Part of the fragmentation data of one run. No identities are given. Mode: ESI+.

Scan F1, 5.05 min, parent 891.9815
227.0997 <100.0>
583.3232 <91.4>
725.4207 <89.1>
296.1942 <83.2>
475.2214 <77.1>
230.1119 <59.8>
326.1696 <58.4>
707.4080 <56.7>
726.4222 <53.9>
395.2639 <45.4>
331.1604 <45.1>
626.3542 <40.2>
584.3253 <38.3>
708.4118 <38.2>
397.2457 <33.1>
455.2620 <32.4>
197.1246 <29.8>
342.1829 <27.8>
496.3162 <26.6>
476.2228 <26.0>
169.1315 <25.0>
199.1069 <25.0>
249.1256 <23.6>
430.2275 <23.6>
298.1786 <22.8>
297.1986 <20.2>
608.3351 <18.8>
486.2792 <18.7>

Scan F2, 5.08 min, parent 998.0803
998.0786 <100.0>
258.1060 <78.8>
405.2135 <77.7>
534.2540 <70.3>
441.3047 <52.3>
249.1602 <43.6>
136.0767 <37.1>
277.1538 <33.4>
292.1278 <32.6>
183.1474 <28.5>
211.1419 <28.3>
535.2540 <24.9>
231.1659 <23.6>
730.9503 <22.1>
169.1302 <20.3>
197.1265 <20.3>
939.5319 <19.0>
101.0728 <18.6>
730.3794 <17.8>
731.4576 <17.3>
843.4637 <16.9>
135.0049 <16.3>
406.2180 <16.2>
631.3040 <15.8>
882.9857 <14.9>
324.2306 <14.2>
939.0389 <13.3>
230.1121 <13.2>

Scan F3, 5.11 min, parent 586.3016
251.0889 <100.0>
143.0850 <24.1>
158.1069 <17.4>
95.0522 <17.2>
209.1299 <16.1>
252.0932 <14.8>
105.0713 <14.7>
139.0396 <13.7>
113.0249 <11.2>
85.0309 <11.0>
233.0788 <10.2>
157.0997 <9.9>
132.0885 <9.6>
145.1011 <9.5>
95.0147 <9.5>
423.2164 <8.5>
167.0868 <8.2>
181.1008 <8.1>
155.0860 <7.6>
129.0687 <7.3>
91.0579 <7.2>
217.1312 <6.9>
159.1138 <6.8>
185.0888 <6.0>
128.0623 <5.7>
121.0643 <5.6>
142.0773 <5.6>
119.0868 <5.3>

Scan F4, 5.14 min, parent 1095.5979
1095.5986 <100.0>
801.4379 <46.7>
914.5223 <34.8>
541.2821 <33.0>
339.2017 <31.5>
688.3504 <30.7>
470.2424 <26.9>
915.5279 <19.7>
670.4023 <14.2>
784.4832 <14.1>
557.3092 <13.5>
342.1810 <12.6>
689.3568 <11.7>
773.4497 <11.5>
183.1496 <11.2>
802.4390 <10.2>
542.2816 <9.9>
460.2568 <9.4>
410.2395 <8.8>
471.2546 <8.7>
573.3405 <8.5>
660.3596 <8.5>
332.1979 <7.9>
135.0048 <7.7>
340.2048 <7.4>
347.1732 <7.0>
324.1737 <6.9>
783.4831 <6.0>

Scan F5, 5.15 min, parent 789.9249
245.1126 <100.0>
246.1139 <18.0>
489.2348 <16.2>
244.0906 <6.7>
169.0966 <6.1>
70.0733 <5.8>
392.1798 <5.7>
560.2723 <5.3>
135.0041 <5.1>
561.2926 <4.7>
217.1285 <4.4>
644.0136 <3.6>
459.2477 <3.4>
357.1748 <3.3>
490.2301 <3.2>
510.2819 <3.1>
316.1654 <3.1>

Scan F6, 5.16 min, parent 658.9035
251.1522 <100.0>
364.2403 <68.7>
188.0728 <67.1>
292.1325 <52.9>
205.0976 <51.9>
211.1470 <40.1>
574.3829 <27.7>
183.1521 <25.0>
324.2303 <22.1>
159.0936 <19.1>
376.2019 <17.8>
242.1537 <15.7>
402.1830 <15.7>
308.1992 <14.7>
336.2189 <14.5>
252.1562 <14.4>
166.0637 <14.3>
206.1007 <13.6>
234.1261 <12.6>
534.3713 <12.2>
575.3871 <12.2>
365.2410 <12.0>
216.1007 <11.8>
421.2859 <10.8>
377.2069 <10.7>
86.1026 <10.3>
296.2387 <10.0>
546.3832 <9.4>

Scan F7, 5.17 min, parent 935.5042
341.1858 <100.0>
244.1318 <29.5>
342.1915 <20.0>
120.0844 <8.3>
821.4347 <6.5>
395.2380 <6.2>
147.0793 <5.7>
708.3484 <5.7>
278.1484 <5.4>
367.2409 <4.6>
526.2770 <4.5>
245.1338 <3.5>
215.1066 <3.2>
343.1904 <3.0>
377.2236 <3.0>
488.2570 <2.9>
344.1473 <2.8>
183.1508 <2.8>
296.1642 <2.8>
458.1931 <2.7>
822.4344 <2.7>
195.1175 <2.7>
211.1460 <2.6>
167.1209 <2.4>
110.0757 <2.3>
187.1115 <2.2>
251.1507 <2.2>
351.2042 <2.1>

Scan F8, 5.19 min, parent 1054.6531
1054.6541 <100.0>
647.3596 <67.6>
292.1360 <55.9>
227.1807 <52.2>
421.1826 <46.1>
441.3188 <37.2>
136.0801 <34.9>
199.1851 <27.8>
518.3130 <24.3>
648.3640 <24.0>
258.1145 <23.8>
390.2487 <21.1>
534.2711 <20.1>
211.1480 <19.3>
956.5753 <17.1>
181.1013 <15.5>
231.1752 <15.0>
939.0706 <13.8>
324.2355 <13.5>
619.3649 <12.9>
939.5690 <12.6>
843.4858 <12.5>
995.6091 <12.0>
405.2245 <12.0>
407.2761 <11.7>
442.3227 <11.6>
293.1399 <11.2>
183.1534 <10.4>

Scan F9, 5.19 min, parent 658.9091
251.1556 <100.0>
188.0747 <87.1>
364.2432 <86.5>
292.1349 <65.7>
205.1011 <64.3>
211.1490 <47.6>
574.3882 <46.8>
183.1534 <29.1>
376.2061 <23.5>
159.0953 <21.1>
421.2911 <20.5>
365.2460 <20.3>
324.2363 <19.0>
402.1868 <17.3>
234.1287 <17.0>
575.3918 <16.6>
252.1576 <16.5>
242.1554 <16.0>
166.0646 <15.2>
86.1029 <14.8>
223.1606 <14.6>
420.1974 <13.1>
534.3809 <12.7>
293.1373 <12.3>
452.2996 <12.1>
246.1283 <12.1>
336.2229 <11.0>
189.0781 <10.8>

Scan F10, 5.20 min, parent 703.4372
136.0797 <100.0>
86.1021 <87.2>
231.1746 <83.4>
292.1353 <76.8>
199.1845 <74.1>
227.1797 <70.3>
647.3604 <41.3>
181.1009 <39.2>
421.1835 <37.4>
183.1543 <21.8>
169.1380 <20.9>
258.1148 <20.8>
70.0724 <20.6>
211.1496 <19.5>
648.3611 <16.9>
534.2720 <16.7>
197.1331 <16.0>
293.1389 <14.9>
275.1081 <13.5>
405.2279 <13.1>
390.2453 <13.1>
683.4193 <12.9>
518.3135 <12.9>
407.2715 <12.4>
118.0909 <11.6>
228.1830 <11.0>
644.0316 <10.7>
230.1210 <10.4>

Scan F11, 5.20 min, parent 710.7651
136.0798 <100.0>
199.1841 <93.5>
86.1023 <78.8>
292.1346 <57.7>
227.1809 <48.2>
231.1745 <35.7>
365.2038 <30.1>
169.1378 <23.0>
181.1013 <21.7>
200.1867 <20.0>
478.2930 <20.0>
205.1003 <19.7>
183.1540 <19.2>
688.4326 <14.8>
70.0727 <14.7>
211.1487 <14.5>
421.1826 <14.1>
188.0748 <13.5>
249.1640 <10.1>
101.0748 <9.8>
242.1551 <9.8>
324.2379 <9.1>
275.1086 <8.8>
393.2461 <8.2>
212.1084 <7.7>
137.0817 <7.5>
258.1120 <7.4>

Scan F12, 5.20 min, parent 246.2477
246.2483 <100.0>
228.2371 <19.3>
88.0807 <11.1>
106.0918 <10.9>
244.2074 <6.1>
202.2182 <4.5>
102.0964 <4.3>
84.9665 <4.0>
70.0728 <3.5>
229.2409 <3.5>

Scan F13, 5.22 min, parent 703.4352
86.1016 <100.0>
136.0795 <76.8>
231.1750 <71.7>
227.1792 <67.7>
292.1345 <62.0>
199.1843 <59.7>
258.1129 <39.4>
70.0724 <35.2>
183.1531 <32.4>
421.1800 <24.9>
647.3553 <23.6>
211.1481 <21.3>
181.1017 <21.0>
534.2632 <17.0>
118.0904 <16.6>
648.3488 <16.4>
169.1356 <15.9>
518.3201 <15.8>
197.1302 <14.9>
232.1775 <14.7>
249.1620 <14.4>
228.1826 <13.3>
310.2214 <12.2>
644.0143 <11.7>
230.1147 <10.7>
619.3574 <10.2>
293.1407 <9.8>
654.3940 <9.8>

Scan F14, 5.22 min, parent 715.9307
365.2010 <100.0>
292.1346 <74.6>
478.2867 <69.4>
188.0734 <53.5>
688.4334 <47.7>
205.1000 <47.5>
689.4363 <26.8>
347.1907 <25.6>
393.2441 <25.3>
110.0757 <19.5>
216.1027 <19.5>
211.1482 <19.4>
450.2917 <17.8>
86.1019 <17.7>
366.2028 <16.9>
183.1514 <16.7>
242.1550 <16.7>
251.1545 <15.2>
393.7499 <15.2>
479.2888 <14.4>
392.2382 <14.2>
402.1848 <13.9>
159.0947 <13.8>
293.1389 <12.9>
198.0915 <12.8>
324.2349 <11.8>
489.2938 <11.7>
506.3300 <11.7>

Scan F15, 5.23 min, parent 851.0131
437.2125 <100.0>
169.1367 <73.1>
231.1743 <60.4>
409.2168 <58.7>
338.1416 <54.3>
441.3166 <38.3>
550.3010 <37.5>
211.1478 <36.9>
183.1525 <32.1>
438.2154 <25.8>
86.1019 <20.3>
324.2339 <19.6>
607.3228 <19.0>
197.1321 <13.7>
551.3023 <13.1>
410.2203 <12.6>
442.3201 <11.8>
630.8555 <11.1>
339.1434 <10.1>
70.0716 <9.8>
711.4142 <9.7>
679.3844 <9.3>
631.3591 <9.0>
170.1398 <8.6>
683.4175 <8.5>
679.8847 <8.3>
510.8161 <8.1>
232.1772 <7.9>

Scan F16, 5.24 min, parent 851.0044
437.2082 <100.0>
169.1352 <88.9>
231.1719 <65.2>
409.2129 <62.2>
338.1378 <56.8>
211.1456 <38.3>
441.3117 <37.4>
183.1510 <36.6>
550.2950 <35.7>
86.1013 <27.8>
438.2118 <24.6>
324.2306 <17.7>
70.0715 <16.7>
607.3171 <16.7>
197.1297 <16.5>
410.2155 <13.4>
339.1411 <12.6>
551.2983 <12.1>
711.4087 <11.5>
170.1387 <10.4>
442.3157 <10.1>
630.8492 <10.0>
232.1748 <8.9>
679.3726 <8.7>
631.3494 <8.2>
683.4111 <8.2>
735.9203 <7.7>
615.8789 <7.4>

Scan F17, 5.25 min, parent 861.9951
861.9946 <100.0>
812.4601 <5.5>
812.9629 <4.5>
437.2080 <3.4>
338.1373 <3.3>
169.1341 <3.2>
741.9581 <3.2>
742.4574 <2.7>
409.2151 <2.5>
813.4638 <2.5>
231.1705 <2.2>
183.1501 <1.7>
550.2963 <1.4>
86.1012 <1.4>
742.9604 <1.4>
211.1461 <1.4>
441.3098 <1.1>
732.9137 <1.1>
733.4171 <1.0>
70.0716 <1.0>
803.9559 <1.0>
789.4544 <0.8>
438.2121 <0.8>
607.3165 <0.8>
197.1274 <0.8>
755.9127 <0.8>
804.4563 <0.7>
764.4390 <0.7>

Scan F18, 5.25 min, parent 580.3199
169.1352 <100.0>
86.1019 <65.8>
70.0716 <51.1>
213.0893 <38.0>
231.1715 <38.0>
424.2168 <37.2>
514.2773 <37.2>
183.1519 <34.4>
167.0835 <33.2>
195.0765 <31.2>
478.2405 <31.2>
409.2080 <31.0>
118.0889 <30.1>
84.0485 <29.5>
466.2517 <27.2>
514.7802 <23.3>
576.2917 <22.2>
338.1382 <21.6>
197.1302 <21.2>
72.0859 <20.7>
522.7974 <18.1>
500.2892 <17.5>
506.7513 <17.0>

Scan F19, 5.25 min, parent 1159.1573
475.2279 <100.0>
1057.5547 <58.9>
227.1043 <43.8>
583.3320 <39.0>
326.1739 <36.6>
1058.5605 <36.2>
476.2291 <28.8>
1059.5619 <14.5>
865.4933 <14.5>
638.3605 <14.2>
1032.6241 <12.7>
603.2881 <10.4>
584.3330 <10.3>
908.4977 <9.9>
249.1275 <9.8>
1033.6279 <9.2>
809.4291 <8.4>
477.2269 <8.3>
327.1752 <8.1>
199.1089 <7.8>
455.2690 <7.7>
308.1992 <7.2>
342.1850 <6.8>
1156.6232 <6.8>
1060.5552 <5.9>
909.4997 <5.3>
933.5515 <5.1>
585.2805 <4.8>

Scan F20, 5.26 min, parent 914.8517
583.3313 <100.0>
653.3734 <92.2>
475.2275 <90.8>
227.1041 <88.4>
453.2511 <57.0>
326.1726 <56.8>
584.3371 <42.7>
340.1643 <37.3>
455.2705 <36.9>
226.1216 <33.5>
342.1814 <32.7>
654.3707 <30.6>
638.3607 <29.0>
635.3567 <28.1>
199.1078 <27.6>
636.3480 <25.6>
476.2278 <24.0>
249.1285 <21.8>
296.1994 <19.5>
809.4273 <19.4>
298.1781 <17.4>
197.1282 <16.9>
454.2509 <16.5>
425.2542 <15.9>
908.5055 <15.9>
522.2729 <15.9>
150.0596 <15.4>
540.2853 <15.0>

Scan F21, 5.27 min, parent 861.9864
861.9873 <100.0>
812.4493 <7.7>
812.9528 <7.2>
169.1341 <5.6>
437.2044 <4.8>
338.1338 <4.5>
742.4487 <4.0>
813.4500 <3.4>
341.1832 <3.2>
70.0698 <3.1>
741.9493 <3.1>
211.1422 <2.9>
231.1677 <2.7>
244.1264 <2.7>
409.2116 <2.3>
550.2828 <1.9>
627.8391 <1.9>
86.1018 <1.9>
732.9110 <1.8>
183.1462 <1.7>
410.2147 <1.7>
441.3112 <1.6>
755.9020 <1.6>
314.1716 <1.6>
742.9463 <1.5>
217.1170 <1.5>
463.2965 <1.5>
733.4052 <1.4>

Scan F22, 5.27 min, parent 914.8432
583.3248 <100.0>
227.1016 <83.9>
475.2218 <82.7>
653.3673 <76.0>
326.1721 <55.2>
340.1603 <50.0>
453.2460 <47.9>
584.3278 <45.4>
654.3670 <36.4>
226.1159 <33.3>
638.3546 <29.8>
635.3525 <29.6>
455.2668 <28.7>
342.1817 <26.4>
296.1960 <25.3>
249.1248 <24.8>
150.0578 <22.7>
199.1069 <20.3>
476.2257 <20.2>
908.4970 <20.0>
70.0700 <17.5>
809.4376 <16.1>
636.3488 <15.4>
454.2486 <15.4>
472.2914 <14.9>
834.4838 <14.5>
425.2473 <14.5>
682.4001 <14.3>

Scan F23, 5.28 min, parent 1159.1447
475.2227 <100.0>
1057.5476 <58.8>
326.1703 <46.2>
583.3273 <45.6>
227.1024 <42.2>
1058.5493 <31.6>
476.2267 <25.0>
1059.5504 <14.5>
1032.6119 <13.9>
199.1062 <12.5>
584.3304 <12.1>
865.4839 <11.9>
638.3564 <11.2>
908.4966 <9.5>
342.1816 <8.3>
249.1248 <7.9>
682.3956 <7.8>
809.4265 <7.3>
308.1966 <7.3>
1033.6250 <7.0>
327.1741 <7.0>
477.2223 <6.8>
933.5529 <6.6>
866.4833 <6.1>
585.2756 <5.8>
585.3326 <5.8>
834.4767 <5.4>
603.2838 <5.3>

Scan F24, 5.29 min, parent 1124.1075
475.2233 <100.0>
583.3279 <89.8>
227.1016 <70.9>
326.1696 <48.0>
1057.5433 <41.9>
638.3533 <36.8>
584.3318 <34.9>
455.2648 <32.5>
296.1964 <31.2>
197.1277 <25.1>
249.1257 <24.5>
476.2266 <22.7>
199.1058 <22.0>
1058.5480 <19.7>
169.1327 <18.6>
555.3322 <17.1>
342.1828 <16.9>
908.4929 <16.2>
728.4005 <15.8>
809.4241 <15.5>
537.3044 <15.2>
472.2923 <14.9>
620.3385 <14.2>
308.1966 <13.5>
327.1710 <13.3>
230.1111 <13.2>
427.2733 <13.1>
298.1744 <12.9>

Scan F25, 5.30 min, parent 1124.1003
475.2199 <100.0>
583.3222 <84.0>
227.1005 <74.1>
326.1696 <53.8>
1057.5372 <34.8>
638.3504 <34.8>
476.2238 <31.3>
584.3234 <31.0>
455.2641 <30.8>
249.1250 <29.7>
296.1944 <28.2>
200.1026 <24.9>
342.1809 <24.8>
1058.5446 <22.9>
409.2427 <20.0>
197.1272 <17.8>
537.3029 <17.4>
395.2603 <16.9>
728.3945 <16.8>
891.4565 <15.6>
340.1582 <15.3>
908.4865 <14.9>
169.1319 <14.5>
308.1929 <14.1>
199.1070 <13.8>
472.2893 <13.1>
230.1104 <13.0>
555.3311 <12.9>

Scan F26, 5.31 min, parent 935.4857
341.1795 <100.0>
244.1265 <36.5>
342.1844 <22.0>
120.0811 <10.9>
147.0747 <10.1>
395.2233 <8.0>
245.1248 <6.9>
708.3395 <6.1>
526.2631 <5.6>
821.4264 <5.5>
104.0558 <5.3>
488.2496 <5.2>
909.1475 <4.8>
195.1118 <4.7>
278.1454 <4.3>
135.0030 <4.2>
296.1594 <3.7>
211.1411 <3.5>
377.2193 <3.5>
607.3340 <3.5>
392.1920 <3.4>
183.1483 <3.1>
498.2776 <3.1>
324.1651 <3.0>
343.1835 <3.0>
340.1590 <2.9>
709.3307 <2.8>
364.2327 <2.8>

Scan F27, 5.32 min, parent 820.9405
341.1797 <100.0>
251.1472 <59.2>
244.1274 <56.5>
364.2321 <36.1>
120.0815 <16.5>
234.1215 <14.4>
252.1507 <13.1>
342.1849 <11.6>
223.1521 <11.3>
166.0593 <10.9>
245.1289 <9.9>
147.0760 <9.1>
395.2287 <9.0>
195.1096 <8.2>
365.2356 <7.4>
211.1454 <7.3>
235.1180 <6.9>
183.1476 <6.8>
278.1516 <6.6>
526.2694 <6.4>
110.0719 <6.0>
363.1786 <5.8>
367.2298 <3.9>
574.3729 <3.7>
178.1327 <3.7>
227.1009 <3.6>
673.3352 <3.6>
181.0965 <3.5>

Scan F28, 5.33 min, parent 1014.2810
341.1805 <100.0>
583.3237 <51.4>
640.3668 <48.3>
475.2203 <47.2>
392.1893 <38.8>
323.1703 <38.0>
227.1022 <36.1>
342.1788 <33.5>
244.1256 <32.2>
120.0816 <28.5>
300.1910 <23.0>
641.3663 <22.3>
395.2302 <20.7>
584.3274 <20.1>
491.2589 <19.7>
326.1723 <19.0>
410.1990 <18.6>
821.4194 <17.0>
909.4895 <17.0>
197.1259 <16.8>
455.2628 <16.3>
187.1059 <15.9>
526.2622 <15.6>
638.3505 <15.3>
509.2742 <15.1>
159.1131 <14.9>
476.2260 <13.5>
70.0705 <12.7>

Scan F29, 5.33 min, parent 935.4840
341.1794 <100.0>
244.1285 <40.2>
395.2266 <15.1>
342.1822 <13.9>
120.0832 <11.2>
296.1577 <8.5>
126.0554 <6.8>
278.1527 <6.7>
367.2321 <6.4>
70.0704 <6.0>
526.2658 <5.8>
821.4156 <5.7>
909.1549 <5.3>
377.2187 <5.2>
489.2588 <5.0>
488.2540 <5.0>
365.2091 <4.8>
235.1189 <4.8>
363.1706 <4.7>
709.3552 <4.7>
104.0571 <4.6>
211.1434 <4.5>
173.1285 <4.4>
340.1588 <4.4>
458.1847 <4.3>
571.2690 <4.1>
84.0518 <4.0>
680.3406 <3.8>

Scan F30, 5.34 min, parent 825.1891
341.1786 <100.0>
251.1476 <64.9>
244.1267 <60.3>
364.2328 <51.3>
342.1815 <33.6>
245.1282 <14.8>
166.0604 <14.6>
173.1281 <14.6>
201.1221 <13.7>
120.0823 <13.7>
183.1467 <12.6>
234.1216 <12.6>
211.1406 <12.3>
365.2351 <12.3>
147.0752 <10.7>
223.1544 <10.5>
217.1350 <10.5>
110.0745 <8.4>
227.0992 <8.3>
278.1472 <8.3>
235.1191 <8.2>
574.3672 <7.5>
86.1000 <7.2>
300.1863 <7.1>
252.1513 <7.0>
395.2244 <6.8>
236.1188 <6.4>
70.0696 <5.8>

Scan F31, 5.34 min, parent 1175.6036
341.1807 <100.0>
342.1823 <20.5>
231.0960 <20.1>
244.1265 <14.1>
203.0992 <10.3>
216.0952 <9.7>
147.0736 <9.0>
488.2488 <6.7>
526.2665 <5.7>
135.0007 <5.4>
211.1445 <5.4>
428.1693 <5.1>
673.3368 <5.1>
318.1257 <4.8>
343.1841 <4.7>
395.1914 <4.5>
1175.5913 <4.4>
641.3793 <4.2>
245.1270 <4.1>
181.0574 <4.0>
377.2128 <3.9>
395.2321 <3.8>
70.0714 <3.7>
251.1215 <3.6>
629.2976 <3.4>
296.1584 <3.3>
126.0564 <3.2>
204.0858 <3.2>

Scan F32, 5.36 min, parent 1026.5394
300.1891 <100.0>
201.1221 <75.4>
173.1274 <50.8>
475.2228 <25.6>
340.1591 <20.6>
227.1004 <18.0>
463.2538 <16.0>
301.1909 <15.9>
217.1310 <15.3>
136.0758 <14.7>
202.1237 <13.5>
453.2457 <10.8>
245.1268 <8.8>
308.1945 <8.7>
435.2616 <8.5>
296.1983 <8.2>
540.2621 <8.2>
326.1672 <7.2>
989.0297 <7.1>
235.1422 <7.1>
464.2553 <7.0>
169.1324 <6.8>
226.1187 <6.1>
409.2457 <5.8>
476.2283 <5.6>
197.1277 <5.6>
425.2529 <5.6>
860.7844 <5.5>

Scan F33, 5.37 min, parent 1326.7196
475.2209 <100.0>
583.3234 <52.7>
227.1009 <46.4>
326.1674 <43.6>
1057.5377 <29.6>
476.2254 <26.9>
1058.5458 <19.9>
584.3240 <17.2>
455.2652 <16.8>
945.0150 <12.1>
1032.6057 <12.0>
249.1254 <11.1>
199.1050 <10.9>
682.3909 <10.5>
638.3486 <10.1>
342.1810 <9.0>
477.2201 <8.8>
944.5129 <8.8>
1033.6100 <8.4>
908.4960 <8.2>
603.2800 <7.1>
809.4252 <6.7>
555.3298 <6.6>
945.5104 <6.4>
1059.5369 <6.3>
472.2922 <6.0>
228.1027 <5.9>
298.1754 <5.8>

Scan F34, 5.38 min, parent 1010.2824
640.3668 <100.0>
392.1915 <83.4>
323.1680 <48.7>
641.3687 <38.1>
410.2015 <37.7>
491.2602 <37.2>
120.0816 <31.0>
295.1403 <23.4>
395.2279 <22.3>
341.1823 <21.5>
821.4158 <19.9>
526.2632 <18.2>
187.1073 <17.8>
159.1135 <17.3>
393.1923 <17.3>
708.3275 <16.8>
543.3069 <16.6>
909.4800 <16.4>
226.1160 <15.8>
212.1379 <15.3>
492.2625 <13.7>
295.1751 <13.6>
673.3443 <12.9>
509.2715 <12.8>
278.1458 <12.1>
324.1695 <11.9>
326.1679 <11.8>
313.1471 <11.0>

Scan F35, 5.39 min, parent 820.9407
341.1807 <100.0>
251.1485 <57.1>
244.1271 <50.6>
364.2328 <36.8>
342.1830 <16.9>
120.0811 <13.4>
223.1544 <12.6>
252.1498 <11.2>
365.2361 <10.5>
234.1222 <10.3>
147.0760 <9.1>
395.2295 <8.3>
166.0599 <7.9>
211.1412 <7.8>
245.1289 <7.5>
278.1477 <7.3>
296.1589 <6.6>
110.0722 <6.2>
363.1779 <5.9>
526.2719 <5.4>
183.1479 <5.2>
227.0997 <3.6>
367.2382 <3.6>
70.0710 <3.4>
377.2160 <3.4>
324.1549 <3.1>
488.2501 <3.0>
126.0552 <2.9>

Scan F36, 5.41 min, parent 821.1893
341.1794 <100.0>
244.1265 <69.6>
251.1477 <62.8>
364.2327 <53.3>
342.1826 <20.2>
120.0817 <18.1>
223.1538 <17.0>
166.0611 <15.9>
245.1295 <11.9>
147.0759 <10.4>
252.1498 <10.1>
234.1234 <9.8>
365.2346 <9.0>
395.2275 <8.9>
377.2118 <8.3>
183.1482 <8.1>
278.1492 <7.6>
296.1585 <6.5>
488.2470 <6.3>
526.2703 <6.2>
110.0731 <5.3>
178.1328 <5.0>
211.1423 <4.9>
126.0559 <3.8>
757.0814 <3.8>
367.2313 <3.6>
235.1213 <3.5>
574.3693 <3.3>

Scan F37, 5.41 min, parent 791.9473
227.1007 <100.0>
326.1696 <53.8>
491.2495 <38.9>
199.1066 <32.3>
776.4851 <20.9>
298.1751 <16.5>
166.0851 <16.2>
265.1545 <16.2>
492.2528 <14.3>
383.2730 <13.5>
120.0804 <13.3>
735.3702 <12.3>
777.4974 <11.3>
424.2576 <10.7>
217.1301 <9.5>
471.2251 <9.4>
659.3735 <9.3>
472.7892 <8.2>
659.8672 <8.0>
677.4153 <7.8>
644.0087 <7.0>
246.1322 <6.9>
443.2271 <6.3>
660.3745 <5.9>
245.1244 <5.9>
472.2223 <5.8>
327.1707 <5.7>
473.2368 <5.5>

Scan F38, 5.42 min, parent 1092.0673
341.1800 <100.0>
244.1275 <21.1>
342.1829 <20.3>
640.3603 <8.9>
395.2202 <6.4>
488.2466 <5.9>
392.1952 <5.6>
526.2704 <5.5>
245.1271 <5.4>
323.1717 <5.4>
251.1478 <5.4>
278.1508 <5.3>
508.2759 <5.3>
120.0825 <5.1>
364.2352 <5.1>
413.2038 <5.0>
641.3705 <4.4>
410.2046 <4.3>
296.1573 <4.3>
86.1018 <3.5>
147.0773 <3.4>
187.1413 <2.7>
135.0049 <2.6>
367.2354 <2.6>
645.3442 <2.6>
235.1205 <2.6>
343.1881 <2.6>
324.1675 <2.5>

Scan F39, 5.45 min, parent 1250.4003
640.3688 <100.0>
641.3710 <44.2>
231.0948 <41.2>
203.1013 <39.1>
216.0981 <18.9>
232.0956 <13.4>
323.1698 <12.2>
318.1263 <12.0>
787.4306 <11.9>
646.3036 <11.7>
628.2906 <11.6>
303.1261 <11.5>
296.1475 <10.1>
1250.4152 <9.4>
642.3660 <9.3>
140.0702 <9.3>
428.1789 <8.8>
509.2823 <8.8>
446.1870 <8.7>
317.1411 <8.3>
482.2310 <8.0>
367.2337 <7.8>
335.1560 <7.7>
392.1907 <7.6>
491.2642 <7.6>
185.0911 <7.4>
533.2194 <7.4>
410.1939 <7.3>

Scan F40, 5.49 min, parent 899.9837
251.1487 <100.0>
364.2323 <70.8>
392.1898 <37.7>
640.3661 <30.2>
323.1693 <29.4>
120.0826 <21.3>
410.2000 <20.5>
641.3778 <18.1>
234.1200 <16.9>
223.1546 <15.7>
365.2374 <15.3>
395.2242 <15.1>
183.1481 <14.8>
166.0607 <14.7>
226.1184 <13.8>
491.2579 <13.7>
509.2619 <10.9>
296.1639 <10.8>
339.2023 <10.8>
211.1431 <10.5>
252.1504 <10.5>
231.1667 <10.2>
159.1116 <10.1>
212.1409 <9.8>
135.0041 <9.6>
367.2336 <9.2>
70.0689 <9.1>
622.3568 <8.8>

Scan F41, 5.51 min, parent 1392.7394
475.2199 <100.0>
583.3259 <59.5>
1057.5415 <47.6>
227.1008 <43.6>
326.1696 <31.4>
1032.6106 <28.8>
638.3539 <25.0>
1058.5388 <21.6>
411.2217 <18.6>
476.2264 <18.6>
584.3263 <18.6>
1033.6292 <13.2>
574.2859 <13.1>
455.2659 <12.6>
409.2402 <12.2>
249.1227 <12.2>
383.2283 <11.7>
199.1060 <11.0>
308.1964 <10.5>
933.5379 <10.3>
226.1155 <10.0>
1059.5491 <10.0>
342.1794 <9.2>
537.3017 <9.0>
340.1609 <8.9>
298.1734 <8.2>
682.3876 <8.1>
1156.6195 <8.1>

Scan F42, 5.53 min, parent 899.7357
251.1487 <100.0>
364.2318 <60.4>
392.1943 <39.8>
640.3676 <28.4>
323.1687 <25.5>
410.2029 <24.2>
252.1525 <18.2>
120.0818 <16.6>
491.2597 <15.5>
223.1542 <15.0>
365.2344 <12.1>
187.1085 <11.7>
226.1198 <11.3>
526.2727 <10.9>
382.2096 <10.4>
296.1557 <10.1>
135.0020 <9.4>
234.1239 <9.0>
231.1693 <8.9>
235.1149 <8.9>
86.0996 <8.6>
212.1366 <8.6>
641.3688 <8.4>
395.2211 <8.2>
463.2629 <8.1>
70.0693 <7.5>
574.3664 <7.1>
183.1477 <7.0>

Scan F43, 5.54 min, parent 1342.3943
475.2212 <100.0>
583.3218 <52.5>
1057.5389 <44.2>
227.0994 <37.5>
326.1697 <29.1>
476.2234 <25.8>
1032.6122 <25.4>
638.3476 <25.0>
584.3231 <22.2>
1058.5428 <19.9>
300.1894 <16.0>
707.3781 <12.3>
340.1607 <12.1>
1033.6111 <12.1>
342.1770 <9.8>
1059.5446 <9.5>
249.1235 <9.4>
455.2647 <9.4>
199.1046 <9.3>
933.5374 <9.1>
968.0211 <9.0>
453.2469 <8.7>
1071.5874 <8.5>
296.1928 <8.3>
968.5283 <8.1>
639.3527 <7.6>
395.2636 <7.4>
682.3967 <7.4>

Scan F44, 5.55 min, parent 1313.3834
475.2220 <100.0>
583.3265 <74.8>
1057.5374 <50.8>
227.1001 <40.4>
326.1680 <34.6>
638.3510 <29.4>
1032.6050 <29.2>
476.2212 <26.6>
1058.5559 <26.4>
584.3275 <22.3>
984.5504 <20.0>
620.3481 <19.8>
455.2622 <17.0>
1033.6118 <16.1>
639.3535 <14.3>
924.4997 <14.2>
296.1955 <13.6>
409.2429 <13.1>
199.1076 <12.1>
933.5487 <11.5>
603.2763 <11.2>
472.2865 <11.0>
135.0021 <10.9>
342.1792 <10.6>
365.2140 <10.4>
934.5604 <10.3>
217.1335 <10.3>
340.1585 <10.0>

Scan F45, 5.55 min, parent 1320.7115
475.2224 <100.0>
583.3222 <36.4>
1057.5531 <35.5>
227.0996 <30.0>
1056.0730 <24.2>
1056.5657 <22.9>
326.1699 <21.7>
638.3483 <19.9>
1058.5327 <18.5>
213.1591 <16.4>
476.2208 <16.1>
340.1644 <15.5>
342.1800 <15.3>
453.2436 <13.8>
427.2640 <13.8>
1057.0492 <12.5>
408.1920 <11.6>
603.2784 <11.5>
924.5036 <10.7>
365.2162 <10.4>
454.2411 <10.4>
308.1960 <10.4>
135.0002 <10.2>
620.3412 <10.2>
639.3528 <9.4>
1079.5238 <9.4>
455.2675 <8.9>
984.5598 <8.9>

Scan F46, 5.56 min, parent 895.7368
251.1477 <100.0>
364.2321 <87.5>
392.1895 <50.0>
640.3650 <44.7>
120.0810 <33.9>
323.1700 <30.2>
410.2013 <28.3>
491.2652 <19.0>
365.2350 <18.8>
234.1200 <17.8>
252.1506 <17.4>
295.1397 <16.9>
641.3721 <16.8>
159.1113 <15.0>
70.0705 <14.3>
481.2767 <13.6>
393.1970 <13.5>
223.1522 <12.5>
226.1178 <12.5>
136.0728 <12.2>
278.1470 <11.7>
101.0736 <10.9>
395.2229 <10.7>
574.3726 <10.6>
166.0612 <10.4>
212.1357 <10.2>
756.7454 <10.0>
187.1053 <10.0>

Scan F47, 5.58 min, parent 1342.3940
475.2209 <100.0>
583.3229 <87.1>
227.1009 <48.9>
326.1685 <38.4>
1058.5409 <33.9>
1057.5377 <30.4>
638.3566 <23.4>
476.2228 <22.2>
1032.6106 <21.7>
455.2647 <20.7>
308.1941 <19.2>
584.3297 <19.2>
1033.6123 <12.5>
477.2193 <12.2>
342.1803 <11.3>
609.3423 <10.3>
1071.5952 <10.0>
707.3735 <10.0>
472.2906 <9.8>
933.5521 <9.5>
135.0027 <9.4>
340.1629 <8.8>
365.2175 <8.7>
409.2470 <8.6>
555.3300 <8.3>
519.2843 <7.8>
610.3484 <7.7>
809.4247 <7.7>

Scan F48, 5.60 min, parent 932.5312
136.0756 <100.0>
231.1683 <95.5>
169.1322 <80.6>
914.5170 <70.8>
197.1270 <64.0>
292.1271 <52.3>
86.0998 <47.9>
339.2010 <47.3>
211.1424 <46.4>
441.3058 <45.2>
801.4327 <45.0>
915.5220 <43.9>
183.1479 <43.5>
258.1059 <42.0>
667.8442 <34.6>
421.1711 <32.5>
688.3481 <31.7>
410.2404 <30.2>
668.3466 <29.1>
541.2813 <29.0>
310.2112 <28.1>
670.3938 <28.0>
730.9536 <27.1>
470.2421 <27.0>
539.2928 <23.8>
783.4778 <23.4>
802.4357 <22.7>
557.3066 <22.6>

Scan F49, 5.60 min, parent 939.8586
939.8577 <100.0>
342.1832 <49.5>
183.1479 <39.4>
231.1682 <33.8>
86.0999 <33.0>
211.1431 <29.4>
229.0985 <25.2>
339.2020 <23.6>
470.2436 <23.5>
104.0547 <23.0>
201.1039 <17.8>
541.2783 <12.5>
410.2415 <12.0>
169.1317 <11.6>
863.4738 <11.0>
343.1892 <9.3>
70.0706 <8.9>
900.8336 <8.8>
678.8378 <8.7>
679.3325 <8.3>
441.3099 <8.2>
901.1576 <8.1>
181.0953 <8.1>
557.3057 <7.9>
197.1287 <7.6>
901.5013 <7.3>
862.7992 <7.3>
324.2248 <7.1>

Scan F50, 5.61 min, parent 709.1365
136.0757 <100.0>
86.0992 <72.0>
339.2016 <44.9>
410.2367 <33.9>
688.3448 <30.6>
183.1479 <26.6>
169.1316 <26.4>
231.1683 <24.6>
541.2811 <23.7>
470.2442 <23.2>
211.1430 <22.8>
137.0784 <19.0>
670.3920 <18.5>
101.0723 <18.0>
197.1274 <17.3>
120.0812 <16.9>
181.0947 <16.7>
201.1017 <16.0>
557.3052 <13.7>
292.1281 <13.2>
558.3093 <13.2>
342.1826 <13.0>
258.1077 <12.8>
689.3561 <12.6>
200.1021 <11.3>
184.1493 <11.0>
70.0690 <10.9>
620.8431 <10.5>

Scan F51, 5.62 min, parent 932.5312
136.0760 <100.0>
169.1326 <79.8>
231.1684 <75.5>
914.5197 <53.2>
211.1423 <48.9>
292.1270 <47.5>
86.1004 <45.2>
183.1480 <41.7>
197.1267 <41.2>
915.5240 <38.5>
258.1070 <37.8>
801.4351 <36.8>
541.2803 <35.5>
688.3528 <34.6>
339.2024 <34.5>
667.8446 <33.9>
410.2383 <33.5>
441.3067 <33.5>
421.1718 <26.2>
615.8719 <26.2>
730.9542 <25.3>
101.0738 <24.2>
668.3440 <23.5>
324.2281 <22.9>
557.3088 <22.5>
802.4373 <22.2>
181.0962 <21.4>
310.2112 <19.8>

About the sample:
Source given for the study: food metagenome
Mass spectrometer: maXis
Preparation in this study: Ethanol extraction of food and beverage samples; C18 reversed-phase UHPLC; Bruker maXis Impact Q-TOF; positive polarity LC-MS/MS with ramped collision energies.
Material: food and beverage
Method: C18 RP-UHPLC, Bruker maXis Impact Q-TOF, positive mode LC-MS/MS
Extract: ethanol
Dataset: Global Foodomics dataset 3500
